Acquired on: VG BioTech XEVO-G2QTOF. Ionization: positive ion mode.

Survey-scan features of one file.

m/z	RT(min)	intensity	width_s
84.0	1.02	2.9e1	10
163.0	2.66	1.3e3	1
145.0	2.66	1.0e2	6
135.0	2.66	1.0e2	2
117.0	2.73	5.0e1	17
163.0	2.80	3.3e2	5
145.0	2.81	4.1e1	6
123.1	5.27	6.7e1	19
169.1	5.35	1.4e2	6
123.1	5.56	9.3e1	3
485.3	5.57	1.4e2	4
449.2	5.57	5.5e1	4
467.2	5.57	3.5e1	5
169.1	5.59	1.8e2	2
531.2	5.83	5.7e1	11
171.1	5.85	3.3e1	13
415.2	5.86	6.6e1	4
434.2	5.86	2.7e1	6
451.2	5.87	1.4e2	10
1091.5	5.88	2.2e2	3
1090.5	5.88	1.2e2	2
451.3	5.88	9.3e1	4
301.2	5.88	9.2e1	4
283.2	5.88	9.0e1	63
487.3	5.88	7.8e1	4
433.2	5.90	7.5e1	4
567.2	5.91	2.6e2	2
433.3	5.91	5.8e1	5
302.2	5.91	3.7e1	4
149.9	10.92	1.7e2	6
149.0	10.92	2.7e1	5
108.9	10.94	8.6e1	5
147.9	10.97	2.0e2	5
149.9	11.08	2.3e2	11
142.1	11.30	1.5e2	3
89.5	12.10	3.3e1	8
114.0	12.22	4.1e1	13
89.5	12.25	6.2e1	6
89.5	12.65	3.7e1	10
98.0	13.18	1.6e2	7
142.0	13.19	1.6e2	12
98.0	13.27	8.4e1	5
98.0	13.32	1.1e2	4
